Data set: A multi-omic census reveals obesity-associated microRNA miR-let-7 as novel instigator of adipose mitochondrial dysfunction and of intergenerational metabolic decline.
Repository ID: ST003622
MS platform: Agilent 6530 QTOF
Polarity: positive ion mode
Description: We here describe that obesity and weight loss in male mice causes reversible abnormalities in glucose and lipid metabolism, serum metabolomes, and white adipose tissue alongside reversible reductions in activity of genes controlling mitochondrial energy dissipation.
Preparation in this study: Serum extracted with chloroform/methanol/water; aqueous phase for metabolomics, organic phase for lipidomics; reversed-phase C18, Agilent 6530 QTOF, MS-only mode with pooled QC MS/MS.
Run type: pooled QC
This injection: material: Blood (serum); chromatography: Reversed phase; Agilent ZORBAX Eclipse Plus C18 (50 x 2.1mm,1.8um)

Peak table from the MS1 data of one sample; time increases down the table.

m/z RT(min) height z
104.190 7.17 1.3e3 -
195.124 7.17 7.2e2 -
351.196 7.17 1.3e3 -
258.246 7.17 1.0e3 -
663.449 7.17 7.5e2 -
332.210 7.18 8.0e2 -
664.462 7.18 7.5e2 -
998.702 7.19 7.3e2 -
831.421 7.19 1.4e3 1
291.256 7.19 9.1e2 -
308.277 7.20 1.1e3 -
275.165 7.20 3.1e3 1
522.357 7.20 9.8e2 1
447.345 7.21 1.2e3 -
143.033 7.21 2.5e3 -
182.190 7.21 9.8e2 -
319.225 7.21 9.4e2 -
576.412 7.21 7.3e2 -
422.325 7.22 1.3e3 -
920.571 7.22 1.0e3 1
860.609 7.22 1.8e3 -
480.240 7.22 1.4e3 -
528.406 7.22 9.2e2 -
532.381 7.22 8.2e2 -
158.154 7.23 8.1e2 -
391.282 7.23 7.8e2 -
281.248 7.23 7.4e2 -
484.387 7.23 1.2e3 -
447.342 7.24 1.1e3 -
405.276 7.24 8.5e2 -
327.190 7.24 7.8e2 -
440.358 7.25 2.0e3 -
901.425 7.25 1.8e3 -
258.242 7.25 1.1e3 -
722.506 7.25 8.1e2 -
185.080 7.25 2.8e3 -
129.019 7.25 2.5e3 -
357.264 7.25 1.9e3 -
481.263 7.25 8.2e2 -
391.288 7.25 8.2e2 -
396.332 7.26 2.4e3 1
445.317 7.26 1.3e3 -
287.151 7.26 8.1e2 -
139.003 7.26 7.2e2 -
401.285 7.26 2.2e3 1
352.320 7.26 1.9e3 -
406.203 7.26 1.5e3 -
313.236 7.27 2.4e3 -
340.361 7.27 1.4e3 -
291.253 7.27 1.3e3 -
158.964 7.28 9.0e2 -
217.106 7.28 1.7e3 -
441.468 7.28 1.1e3 -
100.183 7.28 8.9e2 -
65.019 7.28 8.3e2 -
184.986 7.29 2.5e3 -
118.086 7.29 9.5e2 -
143.959 7.29 9.3e2 -
243.135 7.29 8.8e2 -
178.122 7.29 7.5e2 -
147.109 7.29 7.5e2 -
186.980 7.30 1.0e3 -
90.936 7.30 8.2e2 -
271.152 7.30 7.4e2 -
227.126 7.30 2.6e3 -
228.269 7.31 3.2e3 -
100.156 7.31 1.6e3 -
122.093 7.31 1.5e3 -
352.332 7.31 1.3e3 -
410.346 7.31 1.1e3 -
256.300 7.32 3.4e3 -
415.303 7.32 1.2e3 -
371.275 7.32 1.2e3 -
150.027 7.32 9.4e2 -
283.153 7.32 7.6e2 -
366.323 7.33 9.1e2 -
294.182 7.33 7.4e2 -
917.394 7.34 1.2e3 -
273.169 7.34 7.3e2 -
426.312 7.34 7.1e2 -
261.133 7.35 1.2e3 -
361.226 7.35 1.1e3 -
327.248 7.35 8.7e2 -
352.338 7.36 1.2e3 -
229.271 7.36 7.5e2 -
480.232 7.37 1.2e3 -
391.283 7.37 1.1e3 -
455.306 7.37 1.0e3 -
861.602 7.38 8.9e2 -
293.176 7.38 3.3e3 -
901.423 7.38 2.4e3 1
917.399 7.38 1.3e3 1
121.172 7.38 7.2e2 -
114.067 7.39 1.4e3 -
896.463 7.39 1.3e3 1
663.449 7.39 9.3e2 -
407.208 7.39 7.0e2 -
434.334 7.40 1.8e3 -
417.299 7.40 1.5e3 1
458.277 7.40 1.3e3 1
121.169 7.40 8.0e2 -
448.346 7.40 7.0e2 -
261.130 7.41 1.2e3 -
319.222 7.41 1.2e3 -
128.151 7.41 8.9e2 -
184.986 7.42 1.4e3 -
360.338 7.42 7.4e2 -
145.079 7.42 1.4e3 -
379.261 7.42 1.1e3 -
64.081 7.42 1.1e3 -
663.456 7.42 9.0e2 -
366.318 7.42 7.2e2 -
369.122 7.43 1.8e3 1
340.362 7.43 1.6e3 -
523.354 7.43 1.3e3 -
270.244 7.43 9.6e2 -
455.310 7.43 8.9e2 -
261.134 7.43 8.3e2 -
898.612 7.44 9.9e2 1
430.911 7.44 8.9e2 -
121.140 7.44 1.4e3 -
480.239 7.44 1.1e3 -
182.188 7.44 9.8e2 -
501.168 7.44 8.2e2 -
522.356 7.45 3.6e3 -
544.340 7.45 2.1e3 1
150.027 7.45 1.0e3 -
407.214 7.45 8.2e2 -
186.983 7.45 7.6e2 -
854.586 7.46 4.1e3 1
405.297 7.46 8.1e2 -
854.576 7.46 4.0e3 1
634.445 7.46 1.0e3 -
257.302 7.46 8.9e2 -
256.302 7.47 3.3e3 -
458.283 7.47 1.3e3 -
276.170 7.47 1.0e3 -
815.513 7.48 2.7e3 1
399.269 7.48 1.2e3 -
391.281 7.48 1.0e3 -
545.350 7.48 7.5e2 -
456.309 7.48 7.1e2 -
831.488 7.48 1.6e3 1
771.485 7.49 3.6e3 1
447.345 7.49 1.6e3 -
901.433 7.49 7.8e2 -
560.376 7.49 7.1e2 -
787.461 7.49 1.7e3 1
145.079 7.49 1.3e3 -
894.484 7.49 1.3e3 -
478.290 7.49 8.3e2 -
916.425 7.49 7.1e2 -
100.187 7.49 7.1e2 -
340.357 7.50 1.8e3 -
341.286 7.51 1.1e3 -
383.206 7.51 8.1e2 -
216.922 7.51 8.0e2 -
379.263 7.51 7.3e2 -
727.462 7.51 3.5e3 1
130.159 7.51 3.5e3 1
273.170 7.52 7.1e2 -
743.428 7.52 1.7e3 1
121.139 7.52 1.3e3 -
683.435 7.53 2.9e3 1
699.408 7.53 1.2e3 1
276.171 7.54 1.2e3 -
480.239 7.54 1.1e3 -
352.336 7.54 9.8e2 -
655.381 7.54 9.1e2 -
639.404 7.54 2.3e3 1
447.347 7.54 1.6e3 -
261.132 7.54 1.2e3 -
894.487 7.55 2.1e3 1
455.303 7.55 1.0e3 -
406.202 7.56 1.6e3 -
916.410 7.56 1.1e3 1
383.205 7.56 7.5e2 -
899.442 7.57 3.5e3 -
595.381 7.57 1.7e3 -
428.297 7.57 1.3e3 -
916.421 7.57 9.8e2 -
611.359 7.57 9.3e2 -
901.436 7.57 9.2e2 1
430.911 7.58 9.6e2 -
567.320 7.58 8.4e2 -
611.348 7.58 8.2e2 -
226.953 7.58 2.1e3 -
227.124 7.59 1.7e3 -
417.302 7.59 1.3e3 -
663.457 7.59 1.1e3 -
100.183 7.59 7.7e2 -
271.154 7.59 7.1e2 -
228.268 7.59 3.4e3 -
463.304 7.59 2.9e3 -
507.332 7.59 2.4e3 -
551.355 7.59 2.1e3 1
182.189 7.59 9.6e2 -
502.371 7.60 4.1e3 1
458.347 7.60 3.7e3 -
375.251 7.60 3.5e3 1
256.300 7.60 3.3e3 -
370.295 7.60 2.7e3 -
435.245 7.60 1.0e3 -
463.299 7.60 3.8e3 1
414.320 7.60 3.2e3 -
415.313 7.60 1.1e3 -
403.235 7.60 1.0e3 -
479.275 7.60 8.2e2 -
811.550 7.60 7.9e2 -
145.076 7.61 1.5e3 -
383.200 7.61 1.0e3 -
385.287 7.61 8.2e2 -
723.502 7.62 9.6e2 -
294.177 7.62 8.8e2 -
323.123 7.62 1.2e3 -
371.291 7.62 1.2e3 -
639.402 7.62 8.1e2 -
294.940 7.62 7.5e2 -
458.271 7.63 1.8e3 -
923.014 7.63 1.1e3 -
422.323 7.63 1.9e3 -
121.171 7.63 7.6e2 -
480.239 7.64 1.2e3 -
64.081 7.64 1.2e3 -
485.193 7.64 1.3e3 1
158.153 7.64 9.4e2 -
455.306 7.64 9.4e2 -
145.110 7.65 8.3e2 -
273.169 7.65 7.0e2 -
634.445 7.66 1.3e3 -
261.129 7.66 8.4e2 -
383.201 7.66 7.9e2 -
405.296 7.66 7.3e2 -
293.175 7.67 4.0e3 -
90.977 7.67 2.8e3 -
340.354 7.67 1.7e3 -
417.294 7.67 1.4e3 -
800.490 7.67 1.0e3 1
663.445 7.68 1.1e3 -
923.001 7.68 8.8e2 -
810.551 7.68 8.7e2 -
229.270 7.68 7.0e2 -
276.166 7.68 1.2e3 -
455.303 7.68 1.0e3 -
114.067 7.68 1.0e3 -
896.479 7.68 9.1e2 -
916.408 7.69 1.7e3 -
901.439 7.69 1.5e3 1
257.301 7.69 8.9e2 -
339.266 7.69 8.8e2 -
459.268 7.69 8.7e2 -
756.459 7.69 8.6e2 1
480.233 7.69 1.1e3 -
158.964 7.69 1.1e3 -
150.024 7.69 7.7e2 -
124.085 7.69 7.0e2 -
434.327 7.70 1.9e3 1
294.177 7.70 9.0e2 -
226.950 7.71 2.4e3 -
342.371 7.71 1.6e3 1
362.931 7.71 9.7e2 -
273.168 7.71 7.6e2 -
341.275 7.71 7.2e2 -
943.978 7.72 1.6e3 1
261.127 7.72 8.2e2 -
426.309 7.73 7.1e2 -
228.266 7.73 3.2e3 1
383.196 7.74 7.8e2 -
895.484 7.74 3.0e3 -
915.410 7.74 3.0e3 1
184.984 7.74 1.3e3 -
150.027 7.75 9.0e2 -
634.452 7.75 8.1e2 -
178.122 7.75 7.1e2 -
860.607 7.76 2.4e3 -
422.326 7.76 1.7e3 -
459.275 7.76 8.9e2 -
136.051 7.76 7.3e2 -
441.529 7.76 8.3e2 -
405.297 7.76 7.0e2 -
256.300 7.77 3.9e3 1
417.301 7.77 1.1e3 -
447.345 7.79 1.6e3 -
217.104 7.79 1.3e3 -
501.165 7.79 7.7e2 -
100.184 7.80 7.1e2 -
228.269 7.80 3.3e3 -
943.994 7.80 2.1e3 1
121.140 7.80 1.5e3 -
480.237 7.80 1.4e3 -
766.532 7.80 1.0e3 -
923.013 7.80 1.0e3 -
261.131 7.81 1.1e3 -
294.177 7.81 1.0e3 -
383.203 7.81 8.4e2 -
107.967 7.81 7.7e2 -
251.045 7.81 2.9e3 -
143.032 7.81 2.8e3 1
342.368 7.81 1.5e3 -
147.983 7.81 9.3e2 -
685.436 7.81 8.1e2 -
501.158 7.81 8.0e2 -
406.203 7.82 1.7e3 -
122.095 7.82 1.4e3 -
328.381 7.82 7.3e2 -
121.168 7.83 7.0e2 -
899.430 7.83 1.3e3 -
600.468 7.83 1.1e3 -
861.610 7.83 1.1e3 -
340.359 7.84 1.9e3 -
100.155 7.84 1.2e3 -
124.086 7.84 7.3e2 -
923.007 7.84 1.1e3 -
424.363 7.85 2.6e3 -
227.126 7.85 1.5e3 -
517.367 7.85 7.8e2 -
457.272 7.85 3.8e3 -
226.952 7.85 2.4e3 -
468.395 7.85 2.1e3 -
485.188 7.85 1.2e3 -
182.188 7.85 1.0e3 -
455.306 7.85 9.8e2 1
501.171 7.85 8.1e2 -
103.131 7.85 8.1e2 -
257.305 7.85 7.7e2 -
556.442 7.86 1.2e3 1
455.300 7.86 1.1e3 -
294.181 7.86 8.8e2 -
469.389 7.86 8.5e2 -
703.503 7.86 7.1e2 -
217.106 7.86 1.2e3 -
158.963 7.86 1.2e3 -
276.173 7.86 8.8e2 -
385.292 7.87 2.8e3 -
429.314 7.87 2.3e3 -
732.541 7.87 9.6e2 -
722.507 7.87 9.0e2 -
143.034 7.87 2.7e3 -
663.453 7.87 1.4e3 -
363.313 7.87 1.0e3 -
350.329 7.87 7.4e2 -
195.123 7.87 7.2e2 -
135.002 7.87 7.1e2 -
327.383 7.88 3.1e3 -
441.524 7.89 9.0e2 -
229.269 7.89 7.6e2 -
468.386 7.90 2.4e3 -
473.338 7.90 1.2e3 -
122.091 7.90 1.1e3 -
471.265 7.90 7.9e2 -
689.505 7.90 7.2e2 -
380.333 7.90 2.9e3 -
226.949 7.90 2.6e3 -
424.357 7.90 2.6e3 -
485.186 7.90 1.3e3 -
114.066 7.90 1.2e3 -
899.426 7.90 1.0e3 -
294.176 7.90 8.6e2 -
923.000 7.90 8.1e2 -
386.293 7.90 7.3e2 -
860.598 7.91 2.6e3 -
363.305 7.91 8.6e2 -
274.267 7.91 7.5e2 -
294.937 7.91 7.3e2 -
997.678 7.91 7.3e2 1
649.438 7.91 7.0e2 -
413.234 7.91 1.6e3 -
145.982 7.91 1.5e3 -
276.166 7.91 1.3e3 -
644.483 7.92 2.2e3 1
342.373 7.92 1.4e3 -
766.520 7.92 9.2e2 1
644.493 7.92 2.2e3 1
434.328 7.92 1.8e3 -
443.303 7.92 1.6e3 -
273.168 7.92 8.2e2 -
327.377 7.93 3.2e3 -
458.271 7.93 1.4e3 -
65.019 7.93 8.0e2 -
834.438 7.93 7.8e2 -
894.478 7.93 7.6e2 -
498.899 7.93 7.2e2 -
417.293 7.94 1.1e3 -
601.459 7.94 9.7e2 -
430.915 7.94 9.2e2 -
399.305 7.94 7.7e2 -
878.466 7.94 7.2e2 -
600.464 7.94 2.3e3 -
276.170 7.94 1.0e3 -
605.428 7.94 7.7e2 -
228.269 7.95 3.6e3 -
485.193 7.95 1.1e3 -
135.003 7.95 8.1e2 -
143.032 7.95 2.3e3 -
331.207 7.95 8.3e2 -
556.444 7.96 3.3e3 1
443.310 7.96 1.7e3 -
561.399 7.96 1.1e3 -
217.105 7.96 1.1e3 -
836.452 7.96 7.7e2 -
